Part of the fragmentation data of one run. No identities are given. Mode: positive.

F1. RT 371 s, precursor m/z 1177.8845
357.276 (I=100)
785.590 (I=86)
375.286 (I=51)
786.594 (I=45)
358.279 (I=26)
376.290 (I=12)
787.597 (I=11)
767.580 (I=9)
393.296 (I=6)
768.585 (I=5)
359.282 (I=4)
339.264 (I=3)
788.601 (I=2)

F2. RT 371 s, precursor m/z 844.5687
452.276 (I=100)
311.256 (I=64)
453.276 (I=30)
434.265 (I=28)
312.260 (I=17)
453.310 (I=16)
391.221 (I=8)
454.286 (I=6)
435.268 (I=6)
454.318 (I=5)
104.107 (I=4)
216.061 (I=4)
516.304 (I=4)
280.257 (I=3)

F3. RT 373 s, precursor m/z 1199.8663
415.279 (I=100)
807.572 (I=91)
808.576 (I=52)
416.284 (I=27)
433.291 (I=21)
809.580 (I=11)
434.295 (I=5)
410.323 (I=4)
417.287 (I=3)
785.590 (I=3)
786.594 (I=2)
810.579 (I=2)

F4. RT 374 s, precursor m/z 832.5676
440.274 (I=100)
299.255 (I=76)
422.264 (I=36)
441.277 (I=28)
300.260 (I=14)
379.219 (I=11)
516.301 (I=9)
442.281 (I=7)
268.262 (I=5)
423.272 (I=5)
517.307 (I=4)
216.063 (I=4)
104.108 (I=3)
437.258 (I=3)

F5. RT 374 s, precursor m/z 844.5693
452.275 (I=100)
311.254 (I=58)
453.283 (I=27)
434.266 (I=24)
312.254 (I=17)
216.061 (I=9)
480.253 (I=8)
415.318 (I=7)
104.108 (I=7)
435.278 (I=6)
454.293 (I=6)
517.312 (I=6)
516.311 (I=5)
357.273 (I=5)

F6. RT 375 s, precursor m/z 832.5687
440.275 (I=100)
299.256 (I=75)
422.261 (I=39)
441.275 (I=25)
300.257 (I=18)
517.307 (I=11)
516.298 (I=10)
379.221 (I=10)
423.270 (I=8)
216.060 (I=7)
494.322 (I=7)
268.260 (I=7)
437.265 (I=6)
457.225 (I=6)

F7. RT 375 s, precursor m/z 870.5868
337.272 (I=100)
482.323 (I=29)
338.277 (I=23)
478.287 (I=17)
184.073 (I=14)
494.327 (I=11)
104.109 (I=10)
481.327 (I=9)
516.299 (I=6)
464.316 (I=5)
357.278 (I=5)
339.269 (I=5)
479.294 (I=5)
504.303 (I=4)

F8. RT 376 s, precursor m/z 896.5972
504.302 (I=100)
505.306 (I=25)
104.108 (I=11)
445.226 (I=10)
502.328 (I=6)
361.272 (I=5)
506.309 (I=4)
446.232 (I=3)
503.325 (I=2)

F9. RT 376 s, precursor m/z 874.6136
482.321 (I=100)
483.325 (I=27)
184.072 (I=11)
104.107 (I=9)
504.303 (I=7)
484.325 (I=3)
337.271 (I=3)
480.344 (I=3)
464.311 (I=3)
505.311 (I=2)

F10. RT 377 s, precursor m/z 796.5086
516.303 (I=100)
104.106 (I=45)
457.230 (I=42)
517.307 (I=33)
504.301 (I=18)
458.234 (I=17)
518.321 (I=7)
355.260 (I=7)
184.070 (I=7)
408.308 (I=6)
445.233 (I=6)
105.108 (I=6)
494.312 (I=5)
246.111 (I=4)

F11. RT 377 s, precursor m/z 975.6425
494.322 (I=100)
482.321 (I=97)
483.324 (I=33)
975.642 (I=29)
104.106 (I=26)
495.327 (I=25)
504.304 (I=20)
184.070 (I=19)
516.300 (I=18)
542.324 (I=7)
480.342 (I=6)
484.326 (I=6)
517.307 (I=5)
496.332 (I=5)

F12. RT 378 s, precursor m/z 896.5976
504.303 (I=100)
505.308 (I=25)
104.108 (I=12)
445.233 (I=12)
361.271 (I=4)
446.228 (I=3)
506.311 (I=3)
502.314 (I=3)
184.071 (I=2)

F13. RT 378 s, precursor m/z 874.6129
482.322 (I=100)
483.324 (I=29)
504.304 (I=21)
104.107 (I=13)
184.073 (I=13)
445.230 (I=6)
505.304 (I=5)
484.327 (I=5)
464.309 (I=3)

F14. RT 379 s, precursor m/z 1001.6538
184.072 (I=100)
482.321 (I=73)
520.336 (I=64)
504.300 (I=31)
521.342 (I=29)
483.327 (I=27)
1001.659 (I=26)
542.324 (I=15)
566.318 (I=11)
522.335 (I=9)
516.311 (I=9)
502.327 (I=8)
505.315 (I=7)
478.317 (I=7)

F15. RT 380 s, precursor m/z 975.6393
494.323 (I=100)
482.320 (I=63)
184.072 (I=46)
504.306 (I=41)
495.325 (I=41)
192.066 (I=38)
542.317 (I=18)
483.319 (I=15)
104.109 (I=14)
516.310 (I=12)
505.304 (I=11)
193.067 (I=11)
500.266 (I=10)
500.306 (I=9)

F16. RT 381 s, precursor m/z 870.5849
504.303 (I=100)
478.291 (I=100)
337.270 (I=63)
479.292 (I=50)
482.321 (I=46)
104.107 (I=28)
542.317 (I=27)
500.306 (I=26)
445.238 (I=21)
338.270 (I=19)
502.321 (I=18)
393.261 (I=17)
460.285 (I=17)
184.072 (I=16)

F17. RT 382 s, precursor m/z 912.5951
542.318 (I=100)
520.338 (I=73)
543.322 (I=28)
483.245 (I=16)
521.340 (I=16)
104.108 (I=15)
184.072 (I=13)
544.321 (I=7)
484.249 (I=4)
502.324 (I=3)
478.298 (I=3)
436.285 (I=2)
522.344 (I=2)

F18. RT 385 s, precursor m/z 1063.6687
542.319 (I=100)
520.336 (I=84)
544.335 (I=73)
1063.672 (I=29)
543.324 (I=27)
104.108 (I=27)
545.336 (I=22)
521.343 (I=21)
1061.649 (I=20)
184.072 (I=8)
483.248 (I=7)
522.341 (I=4)
546.347 (I=4)
482.317 (I=3)

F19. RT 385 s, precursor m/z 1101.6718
520.334 (I=100)
521.339 (I=46)
542.317 (I=15)
543.326 (I=7)
184.075 (I=7)
104.107 (I=6)
522.349 (I=5)
502.333 (I=4)
566.330 (I=3)
544.343 (I=3)
591.325 (I=3)
483.247 (I=3)
590.317 (I=3)
520.207 (I=2)

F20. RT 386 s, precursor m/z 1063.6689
520.336 (I=100)
542.317 (I=88)
544.334 (I=82)
521.338 (I=31)
543.324 (I=24)
184.073 (I=23)
104.109 (I=22)
545.332 (I=21)
566.325 (I=20)
313.269 (I=18)
1063.677 (I=17)
546.341 (I=13)
591.315 (I=12)
590.318 (I=11)

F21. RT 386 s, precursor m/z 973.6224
520.337 (I=100)
521.342 (I=24)
104.108 (I=14)
184.071 (I=13)
542.337 (I=6)
508.340 (I=5)
530.320 (I=4)
496.337 (I=4)
509.342 (I=3)
502.320 (I=3)
522.345 (I=3)
185.084 (I=2)
519.343 (I=2)
313.274 (I=2)

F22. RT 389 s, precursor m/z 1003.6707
496.337 (I=100)
184.072 (I=93)
508.339 (I=65)
518.318 (I=37)
1003.675 (I=25)
497.338 (I=23)
519.321 (I=15)
509.340 (I=13)
185.075 (I=9)
542.316 (I=9)
506.359 (I=9)
104.106 (I=8)
520.327 (I=7)
498.350 (I=7)

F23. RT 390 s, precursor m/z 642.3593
339.287 (I=100)
188.090 (I=46)
152.070 (I=23)
340.289 (I=21)
558.314 (I=18)
206.103 (I=11)
122.060 (I=9)
220.037 (I=8)
294.072 (I=8)
540.307 (I=8)
170.082 (I=6)
140.068 (I=5)
559.320 (I=5)
134.062 (I=4)

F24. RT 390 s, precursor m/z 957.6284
496.335 (I=100)
184.072 (I=90)
497.338 (I=27)
518.320 (I=6)
498.339 (I=5)
185.074 (I=4)
478.324 (I=3)
508.338 (I=2)
466.321 (I=2)
519.319 (I=2)

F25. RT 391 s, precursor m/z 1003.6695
184.073 (I=100)
496.335 (I=75)
518.317 (I=66)
508.336 (I=39)
497.335 (I=18)
519.328 (I=18)
1003.667 (I=17)
506.362 (I=16)
546.351 (I=16)
509.340 (I=9)
185.079 (I=8)
520.325 (I=8)
542.330 (I=8)
104.107 (I=7)

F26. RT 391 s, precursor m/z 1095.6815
496.336 (I=100)
184.073 (I=35)
497.340 (I=32)
642.359 (I=8)
518.320 (I=8)
185.077 (I=4)
498.353 (I=3)
643.364 (I=3)
519.321 (I=3)
606.346 (I=2)

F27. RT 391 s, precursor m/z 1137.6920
496.335 (I=100)
184.072 (I=35)
497.337 (I=26)
518.315 (I=7)
498.346 (I=5)
185.073 (I=3)
519.313 (I=3)
496.267 (I=2)
508.332 (I=2)

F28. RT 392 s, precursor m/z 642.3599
339.286 (I=100)
188.092 (I=50)
558.319 (I=18)
220.036 (I=17)
152.070 (I=17)
340.290 (I=14)
206.100 (I=13)
540.306 (I=9)
294.075 (I=8)
140.069 (I=7)
122.062 (I=6)
559.316 (I=6)
134.061 (I=4)
541.305 (I=3)

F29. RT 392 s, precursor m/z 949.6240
496.337 (I=100)
184.072 (I=71)
497.342 (I=25)
185.075 (I=4)
498.345 (I=4)
518.315 (I=3)

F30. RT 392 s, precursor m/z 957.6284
496.335 (I=100)
184.072 (I=96)
508.333 (I=38)
497.339 (I=38)
518.319 (I=36)
504.343 (I=26)
476.271 (I=22)
454.290 (I=15)
505.347 (I=12)
313.272 (I=12)
185.075 (I=12)
542.319 (I=10)
363.284 (I=7)
519.319 (I=7)

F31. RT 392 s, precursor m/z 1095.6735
642.362 (I=100)
496.339 (I=85)
643.363 (I=42)
184.072 (I=27)
624.351 (I=22)
606.333 (I=21)
497.336 (I=20)
558.319 (I=14)
454.287 (I=12)
518.322 (I=11)
644.368 (I=7)
559.319 (I=7)
498.341 (I=6)
625.379 (I=6)

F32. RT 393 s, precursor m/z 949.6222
496.336 (I=100)
497.341 (I=27)
184.072 (I=26)
498.342 (I=5)
104.107 (I=2)
478.327 (I=2)

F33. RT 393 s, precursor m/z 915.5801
454.287 (I=100)
462.295 (I=66)
313.270 (I=41)
463.298 (I=33)
518.318 (I=29)
455.291 (I=19)
436.281 (I=17)
314.275 (I=16)
104.107 (I=12)
444.291 (I=11)
437.283 (I=11)
496.332 (I=11)
455.250 (I=10)
462.234 (I=7)

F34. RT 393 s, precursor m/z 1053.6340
600.344 (I=100)
516.306 (I=68)
496.336 (I=65)
454.293 (I=51)
518.321 (I=43)
601.356 (I=32)
564.329 (I=28)
517.306 (I=27)
582.343 (I=24)
455.292 (I=22)
313.270 (I=17)
497.348 (I=17)
565.339 (I=16)
436.278 (I=12)

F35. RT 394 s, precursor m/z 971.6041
518.318 (I=100)
496.336 (I=48)
519.325 (I=28)
104.107 (I=12)
459.246 (I=11)
497.337 (I=10)
520.328 (I=8)
184.071 (I=6)
460.255 (I=5)
521.328 (I=2)
478.326 (I=2)
86.097 (I=2)

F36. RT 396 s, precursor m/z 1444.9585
991.671 (I=100)
992.666 (I=56)
496.337 (I=18)
993.673 (I=17)
497.336 (I=6)
104.110 (I=3)
994.668 (I=3)
546.343 (I=3)
1013.645 (I=2)
498.347 (I=2)

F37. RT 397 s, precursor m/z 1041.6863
496.337 (I=100)
546.352 (I=91)
1041.689 (I=49)
497.340 (I=29)
547.357 (I=29)
184.072 (I=9)
104.107 (I=8)
518.319 (I=6)
498.343 (I=4)
599.433 (I=4)
548.360 (I=4)
478.326 (I=4)
649.457 (I=3)
560.371 (I=2)

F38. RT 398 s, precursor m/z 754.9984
518.318 (I=100)
496.337 (I=100)
497.340 (I=28)
519.324 (I=28)
104.108 (I=15)
459.246 (I=10)
184.071 (I=9)
498.340 (I=6)
520.322 (I=5)
478.326 (I=3)

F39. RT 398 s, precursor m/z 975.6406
496.339 (I=100)
497.342 (I=24)
184.073 (I=11)
104.108 (I=7)
518.320 (I=5)
498.345 (I=5)
522.356 (I=3)
478.324 (I=2)
519.324 (I=2)

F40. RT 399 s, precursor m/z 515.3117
459.247 (I=100)
104.107 (I=34)
313.272 (I=7)
146.982 (I=6)
460.251 (I=6)

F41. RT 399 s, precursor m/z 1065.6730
496.338 (I=100)
497.341 (I=27)
518.323 (I=10)
184.073 (I=6)
104.108 (I=6)
522.352 (I=5)
568.336 (I=4)
546.351 (I=4)
519.334 (I=3)
569.343 (I=2)
498.346 (I=2)
496.272 (I=2)

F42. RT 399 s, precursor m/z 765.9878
518.316 (I=100)
519.326 (I=27)
104.108 (I=24)
496.339 (I=22)
184.072 (I=20)
459.242 (I=13)
522.354 (I=12)
520.327 (I=7)
544.340 (I=7)
460.248 (I=4)
485.266 (I=4)
523.361 (I=4)
105.104 (I=3)
497.342 (I=3)

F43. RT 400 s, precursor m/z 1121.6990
496.339 (I=100)
497.343 (I=26)
518.323 (I=13)
498.342 (I=7)
519.329 (I=6)
522.361 (I=6)
523.360 (I=3)
104.107 (I=3)
184.075 (I=3)

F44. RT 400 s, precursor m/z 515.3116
459.246 (I=100)
104.108 (I=36)
460.247 (I=6)
146.983 (I=6)
313.271 (I=5)

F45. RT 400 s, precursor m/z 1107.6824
496.337 (I=100)
626.370 (I=19)
497.342 (I=18)
518.314 (I=17)
542.328 (I=12)
627.374 (I=11)
544.344 (I=9)
590.342 (I=8)
498.335 (I=6)
519.329 (I=6)
184.070 (I=6)
104.108 (I=4)
609.372 (I=4)
591.351 (I=4)

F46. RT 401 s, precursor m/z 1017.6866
496.339 (I=100)
522.353 (I=87)
184.072 (I=71)
518.320 (I=62)
1017.685 (I=38)
497.340 (I=23)
523.360 (I=23)
519.325 (I=19)
104.108 (I=18)
544.332 (I=11)
524.365 (I=7)
1013.659 (I=6)
480.309 (I=6)
534.352 (I=6)

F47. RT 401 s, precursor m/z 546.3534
184.072 (I=100)
104.108 (I=24)
146.981 (I=23)
339.287 (I=13)
185.077 (I=7)
125.001 (I=7)
485.261 (I=6)
546.351 (I=5)
258.108 (I=5)
86.098 (I=4)
486.267 (I=3)
544.333 (I=3)
95.088 (I=3)
109.103 (I=2)

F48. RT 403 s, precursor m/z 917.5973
480.306 (I=100)
438.295 (I=48)
339.287 (I=38)
481.310 (I=21)
462.295 (I=19)
439.298 (I=8)
340.290 (I=8)
463.300 (I=6)
482.313 (I=4)
482.354 (I=4)
420.285 (I=4)
544.336 (I=3)
419.250 (I=3)
216.061 (I=3)

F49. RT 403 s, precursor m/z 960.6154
522.353 (I=100)
480.306 (I=45)
523.356 (I=32)
339.288 (I=16)
184.073 (I=14)
481.310 (I=12)
462.295 (I=8)
524.360 (I=6)
104.108 (I=5)
340.289 (I=3)
496.340 (I=3)
504.343 (I=3)
482.315 (I=2)
482.358 (I=2)

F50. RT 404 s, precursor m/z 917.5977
480.305 (I=100)
438.295 (I=57)
339.288 (I=52)
481.308 (I=27)
462.296 (I=21)
439.301 (I=13)
340.290 (I=11)
482.357 (I=9)
544.335 (I=7)
216.062 (I=5)
463.299 (I=5)
266.285 (I=5)
284.295 (I=4)
420.286 (I=4)

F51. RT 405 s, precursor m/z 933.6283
496.340 (I=100)
497.341 (I=24)
184.073 (I=13)
498.341 (I=5)
438.294 (I=4)
522.360 (I=4)
478.326 (I=3)
544.336 (I=3)
104.107 (I=3)

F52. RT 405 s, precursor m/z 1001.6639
522.352 (I=100)
523.356 (I=28)
480.342 (I=25)
481.345 (I=7)
482.356 (I=6)
184.071 (I=5)
524.357 (I=4)
104.107 (I=4)
544.334 (I=3)

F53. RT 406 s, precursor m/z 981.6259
544.335 (I=100)
545.338 (I=33)
522.348 (I=19)
485.262 (I=10)
546.342 (I=9)
104.107 (I=9)
523.358 (I=6)
496.337 (I=6)
184.072 (I=5)
504.343 (I=4)
480.341 (I=4)
502.319 (I=4)
524.352 (I=2)
497.343 (I=2)

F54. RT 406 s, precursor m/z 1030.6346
522.353 (I=100)
523.354 (I=27)
184.073 (I=12)
544.336 (I=10)
524.356 (I=7)
104.107 (I=6)
510.355 (I=5)
545.340 (I=4)
504.345 (I=4)
438.293 (I=3)
480.341 (I=3)
511.358 (I=2)

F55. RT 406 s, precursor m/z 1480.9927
1043.701 (I=100)
522.354 (I=89)
1044.706 (I=61)
523.358 (I=21)
1045.706 (I=17)
1001.659 (I=11)
480.350 (I=10)
1002.689 (I=10)
1001.738 (I=10)
496.342 (I=7)
1003.722 (I=6)
1046.717 (I=6)
544.337 (I=6)
524.354 (I=6)

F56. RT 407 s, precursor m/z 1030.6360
522.354 (I=100)
523.356 (I=27)
184.072 (I=14)
510.354 (I=13)
544.335 (I=10)
104.108 (I=8)
524.361 (I=6)
511.353 (I=5)
480.347 (I=3)
504.336 (I=3)
545.342 (I=2)

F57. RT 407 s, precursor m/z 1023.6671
544.333 (I=100)
522.350 (I=39)
545.334 (I=34)
104.108 (I=19)
523.359 (I=17)
502.320 (I=15)
184.073 (I=10)
518.317 (I=6)
496.333 (I=5)
1023.676 (I=5)
546.349 (I=5)
480.339 (I=5)
485.260 (I=4)
497.340 (I=4)

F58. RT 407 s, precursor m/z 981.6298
544.334 (I=100)
104.108 (I=25)
545.341 (I=24)
522.355 (I=23)
502.327 (I=21)
523.350 (I=10)
503.327 (I=7)
480.343 (I=7)
546.345 (I=6)
485.262 (I=6)
497.345 (I=4)
443.196 (I=3)
257.124 (I=3)
184.068 (I=3)

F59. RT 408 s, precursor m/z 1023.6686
544.337 (I=100)
522.354 (I=39)
104.108 (I=24)
545.341 (I=19)
480.341 (I=18)
502.321 (I=16)
523.360 (I=13)
485.267 (I=10)
1023.664 (I=10)
184.070 (I=9)
503.329 (I=7)
546.339 (I=5)
504.309 (I=4)
105.115 (I=4)

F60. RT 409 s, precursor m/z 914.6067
544.335 (I=100)
480.340 (I=41)
104.108 (I=27)
545.339 (I=26)
485.259 (I=17)
481.343 (I=9)
438.298 (I=7)
486.267 (I=6)
546.343 (I=5)
339.287 (I=4)
522.355 (I=4)
502.317 (I=4)
618.356 (I=3)
547.342 (I=3)

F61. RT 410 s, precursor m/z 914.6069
544.335 (I=100)
545.336 (I=31)
104.106 (I=27)
480.346 (I=23)
485.261 (I=15)
546.340 (I=10)
339.282 (I=6)
486.266 (I=5)
522.359 (I=5)
481.350 (I=5)
438.300 (I=3)
184.069 (I=3)
618.342 (I=3)
502.318 (I=3)

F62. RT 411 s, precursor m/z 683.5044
683.505 (I=100)
681.470 (I=5)
204.085 (I=4)
98.060 (I=4)
292.293 (I=4)
322.198 (I=3)
536.336 (I=3)
509.357 (I=3)
202.073 (I=3)
124.997 (I=3)
335.226 (I=3)
365.235 (I=3)
486.268 (I=3)
95.051 (I=3)

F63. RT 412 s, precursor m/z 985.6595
522.354 (I=100)
523.357 (I=28)
464.310 (I=15)
184.073 (I=8)
524.360 (I=5)
104.107 (I=4)
465.315 (I=3)
504.343 (I=2)
480.347 (I=2)

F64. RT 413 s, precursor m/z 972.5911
510.352 (I=100)
464.310 (I=32)
511.357 (I=28)
508.374 (I=26)
104.107 (I=12)
465.310 (I=10)
184.072 (I=9)
506.328 (I=7)
509.376 (I=6)
512.364 (I=4)
492.342 (I=3)
365.306 (I=3)
508.282 (I=3)
446.307 (I=3)

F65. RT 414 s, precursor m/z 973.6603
510.353 (I=100)
511.357 (I=30)
464.310 (I=19)
508.374 (I=15)
184.072 (I=8)
104.107 (I=8)
465.314 (I=6)
509.377 (I=6)
506.353 (I=4)
512.356 (I=3)
508.273 (I=3)
492.339 (I=3)
507.360 (I=2)
532.333 (I=2)

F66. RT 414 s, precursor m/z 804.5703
532.334 (I=100)
104.107 (I=72)
473.258 (I=49)
533.335 (I=27)
184.072 (I=21)
530.361 (I=18)
502.323 (I=15)
471.287 (I=14)
443.248 (I=14)
474.259 (I=12)
534.345 (I=10)
503.321 (I=9)
508.289 (I=7)
504.339 (I=7)

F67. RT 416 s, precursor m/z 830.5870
532.335 (I=100)
473.259 (I=34)
104.108 (I=34)
533.339 (I=28)
530.355 (I=19)
528.341 (I=10)
529.343 (I=9)
531.359 (I=8)
474.265 (I=8)
469.264 (I=7)
471.280 (I=6)
534.341 (I=5)
470.267 (I=3)
472.283 (I=3)

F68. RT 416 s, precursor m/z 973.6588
510.354 (I=100)
511.355 (I=31)
506.360 (I=27)
464.310 (I=26)
508.374 (I=16)
507.357 (I=15)
104.107 (I=10)
184.073 (I=9)
465.314 (I=8)
512.363 (I=7)
544.333 (I=5)
570.347 (I=4)
532.336 (I=4)
492.351 (I=3)

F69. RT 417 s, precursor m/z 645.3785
341.304 (I=100)
188.091 (I=46)
560.334 (I=23)
342.307 (I=23)
152.071 (I=19)
140.070 (I=13)
542.323 (I=13)
206.101 (I=12)
220.037 (I=10)
122.061 (I=9)
561.338 (I=7)
294.071 (I=6)
170.080 (I=5)
608.355 (I=5)

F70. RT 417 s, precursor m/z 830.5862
532.336 (I=100)
104.108 (I=35)
533.337 (I=30)
473.261 (I=28)
528.342 (I=23)
530.356 (I=19)
529.342 (I=16)
531.359 (I=8)
470.265 (I=7)
469.269 (I=6)
534.339 (I=6)
474.269 (I=5)
471.286 (I=4)
475.272 (I=4)

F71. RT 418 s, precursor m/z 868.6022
570.351 (I=100)
571.353 (I=29)
511.280 (I=24)
104.107 (I=12)
572.355 (I=10)
528.342 (I=5)
512.275 (I=5)
86.095 (I=3)
512.322 (I=3)
532.328 (I=3)
544.350 (I=2)
146.960 (I=2)

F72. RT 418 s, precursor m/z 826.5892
528.340 (I=100)
104.108 (I=69)
532.337 (I=52)
529.343 (I=46)
469.266 (I=36)
530.357 (I=31)
473.261 (I=11)
533.327 (I=10)
471.289 (I=10)
570.354 (I=9)
340.280 (I=8)
507.281 (I=8)
529.254 (I=7)
280.301 (I=7)

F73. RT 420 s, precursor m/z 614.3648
341.305 (I=100)
158.081 (I=24)
342.306 (I=23)
462.264 (I=20)
140.070 (I=19)
176.094 (I=15)
317.199 (I=12)
339.287 (I=11)
220.038 (I=11)
463.285 (I=9)
337.246 (I=8)
107.087 (I=8)
294.061 (I=7)
480.276 (I=6)

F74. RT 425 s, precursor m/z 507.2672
184.074 (I=100)
195.002 (I=45)
313.273 (I=37)
176.990 (I=28)
507.271 (I=21)
104.108 (I=19)
314.274 (I=16)
341.299 (I=15)
181.025 (I=14)
240.099 (I=12)
125.000 (I=11)
415.216 (I=9)
342.306 (I=9)
120.966 (I=9)

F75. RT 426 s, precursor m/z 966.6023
341.305 (I=100)
313.271 (I=50)
546.341 (I=33)
342.305 (I=32)
482.325 (I=26)
483.324 (I=9)
547.341 (I=8)
184.070 (I=8)
310.302 (I=7)
488.269 (I=7)
529.249 (I=6)
558.351 (I=6)
487.268 (I=5)
507.273 (I=5)

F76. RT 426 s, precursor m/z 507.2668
195.001 (I=100)
184.073 (I=60)
313.273 (I=51)
507.263 (I=25)
269.040 (I=19)
104.109 (I=19)
176.991 (I=17)
337.271 (I=16)
314.277 (I=12)
125.000 (I=12)
120.967 (I=8)
95.088 (I=6)
105.111 (I=6)
338.284 (I=6)

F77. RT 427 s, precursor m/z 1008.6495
184.073 (I=100)
524.368 (I=87)
525.370 (I=35)
546.354 (I=13)
185.076 (I=9)
547.354 (I=6)
526.371 (I=4)
339.289 (I=3)
341.299 (I=3)
529.249 (I=3)
487.268 (I=3)
574.380 (I=3)
104.107 (I=3)
506.363 (I=2)

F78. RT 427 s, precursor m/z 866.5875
546.350 (I=100)
487.271 (I=30)
547.353 (I=22)
488.280 (I=12)
146.979 (I=6)
86.096 (I=6)
548.367 (I=5)
341.310 (I=5)
518.318 (I=3)
104.108 (I=3)
211.099 (I=3)
596.374 (I=3)
851.442 (I=3)
244.131 (I=3)

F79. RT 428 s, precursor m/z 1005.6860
524.367 (I=100)
184.073 (I=74)
525.371 (I=25)
546.350 (I=7)
526.378 (I=6)
524.308 (I=3)
526.285 (I=3)
185.076 (I=2)

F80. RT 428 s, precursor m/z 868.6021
546.352 (I=100)
547.355 (I=28)
487.275 (I=24)
146.982 (I=14)
488.277 (I=11)
548.358 (I=6)
341.303 (I=5)
482.317 (I=4)
511.289 (I=3)
518.324 (I=3)
597.348 (I=3)
597.384 (I=3)
522.358 (I=2)
104.114 (I=2)

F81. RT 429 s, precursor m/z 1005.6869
524.367 (I=100)
184.072 (I=66)
525.371 (I=31)
526.289 (I=8)
526.375 (I=7)
482.324 (I=6)
185.074 (I=5)
546.348 (I=3)
504.301 (I=2)
341.298 (I=2)

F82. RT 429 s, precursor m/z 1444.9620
482.320 (I=100)
483.324 (I=21)
963.636 (I=21)
964.643 (I=11)
965.645 (I=4)
484.326 (I=3)
464.309 (I=2)

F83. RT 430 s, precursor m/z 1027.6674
546.348 (I=100)
547.354 (I=40)
482.323 (I=20)
504.300 (I=15)
548.358 (I=11)
184.074 (I=9)
341.302 (I=8)
483.342 (I=6)
524.360 (I=5)
505.301 (I=5)
544.333 (I=4)
487.281 (I=4)
526.279 (I=4)
557.176 (I=4)

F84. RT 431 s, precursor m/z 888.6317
482.322 (I=100)
341.301 (I=61)
464.312 (I=24)
483.323 (I=24)
342.303 (I=8)
465.315 (I=7)
216.059 (I=6)
421.268 (I=5)
484.327 (I=4)
422.271 (I=3)
313.270 (I=3)
546.345 (I=2)

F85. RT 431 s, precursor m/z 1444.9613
482.321 (I=100)
963.642 (I=22)
483.323 (I=22)
964.646 (I=11)
464.305 (I=4)
965.653 (I=3)
524.361 (I=3)
484.329 (I=2)

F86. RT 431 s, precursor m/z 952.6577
546.353 (I=100)
547.355 (I=24)
482.317 (I=23)
341.302 (I=13)
487.276 (I=11)
104.108 (I=11)
504.310 (I=9)
464.329 (I=7)
544.339 (I=7)
526.284 (I=6)
524.378 (I=5)
313.270 (I=5)
505.311 (I=4)
507.275 (I=4)

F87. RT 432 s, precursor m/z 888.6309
482.322 (I=100)
341.303 (I=76)
464.311 (I=31)
483.325 (I=26)
342.305 (I=22)
546.361 (I=16)
421.269 (I=8)
465.318 (I=7)
484.331 (I=6)
313.273 (I=5)
547.357 (I=5)
310.310 (I=5)
216.063 (I=4)
487.272 (I=4)

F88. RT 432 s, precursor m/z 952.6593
546.351 (I=100)
547.353 (I=25)
487.279 (I=15)
104.107 (I=11)
548.359 (I=5)
524.360 (I=3)
482.311 (I=3)

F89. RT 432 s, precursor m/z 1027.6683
546.352 (I=100)
547.357 (I=29)
524.373 (I=11)
104.108 (I=11)
548.359 (I=6)
525.373 (I=6)
487.281 (I=5)
546.274 (I=2)

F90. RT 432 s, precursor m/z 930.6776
524.368 (I=100)
525.370 (I=20)
184.072 (I=12)
104.108 (I=11)
546.347 (I=8)
482.327 (I=4)
526.379 (I=4)
506.353 (I=2)
524.278 (I=2)

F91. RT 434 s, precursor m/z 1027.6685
546.351 (I=100)
547.352 (I=33)
524.370 (I=16)
104.109 (I=9)
487.278 (I=5)
548.363 (I=5)
546.273 (I=3)
525.363 (I=2)

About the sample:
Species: Mus musculus
Mass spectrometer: maXis 4G
Extract: methanol-water (7:3)
Treatment: glycocholic acid gavage
Material: colon
Study: Bile acids gavage experiment
Repository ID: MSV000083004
